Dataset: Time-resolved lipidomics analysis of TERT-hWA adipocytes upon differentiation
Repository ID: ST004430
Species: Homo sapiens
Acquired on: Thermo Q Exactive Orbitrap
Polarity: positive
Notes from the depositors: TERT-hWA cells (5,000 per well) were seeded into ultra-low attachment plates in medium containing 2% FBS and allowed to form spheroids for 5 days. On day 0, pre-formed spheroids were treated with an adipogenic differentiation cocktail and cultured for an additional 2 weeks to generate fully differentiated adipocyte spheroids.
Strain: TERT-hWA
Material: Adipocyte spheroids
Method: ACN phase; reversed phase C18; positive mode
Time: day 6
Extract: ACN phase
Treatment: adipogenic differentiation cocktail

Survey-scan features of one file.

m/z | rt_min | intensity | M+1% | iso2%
766.576 | 12.07 | 4.1e4 | - | -
415.186 | 12.07 | 4.1e4 | - | -
390.249 | 12.07 | 4.1e4 | - | -
329.230 | 12.07 | 4.0e4 | - | -
276.181 | 12.07 | 4.0e4 | - | -
399.250 | 12.07 | 3.8e4 | - | -
257.100 | 12.07 | 3.8e4 | - | -
328.248 | 12.07 | 3.4e4 | - | -
770.606 | 12.11 | 5.9e4 | - | -
283.116 | 12.11 | 4.1e4 | - | -
317.136 | 12.11 | 3.9e4 | - | -
309.168 | 12.11 | 3.6e4 | - | -
271.190 | 12.11 | 3.5e4 | - | -
344.035 | 12.11 | 3.4e4 | - | -
749.589 | 12.16 | 5.1e4 | - | -
273.139 | 12.16 | 3.8e4 | - | -
774.544 | 12.20 | 1.2e5 | - | -
778.575 | 12.20 | 9.9e4 | - | -
474.489 | 12.20 | 6.3e4 | - | -
796.524 | 12.20 | 5.7e4 | - | -
724.526 | 12.20 | 5.2e4 | - | -
770.569 | 12.20 | 5.1e4 | - | -
367.173 | 12.20 | 4.0e4 | - | -
468.816 | 12.25 | 4.2e4 | - | -
366.264 | 12.25 | 3.7e4 | - | -
724.490 | 12.29 | 1.2e5 | 47 | -
640.835 | 12.29 | 7.1e4 | - | -
582.864 | 12.29 | 4.2e4 | - | -
276.879 | 12.29 | 4.0e4 | - | -
288.922 | 12.29 | 3.7e4 | - | -
641.513 | 12.34 | 1.3e5 | - | -
636.558 | 12.34 | 8.9e4 | - | -
772.622 | 12.34 | 5.1e4 | - | -
615.493 | 12.42 | 9.7e4 | - | -
305.245 | 12.42 | 3.5e4 | - | -
718.575 | 12.47 | 1.1e5 | 53 | -
326.254 | 12.47 | 4.0e4 | - | -
252.181 | 12.47 | 3.7e4 | - | -
330.264 | 12.47 | 3.7e4 | - | -
276.119 | 12.52 | 4.9e4 | - | -
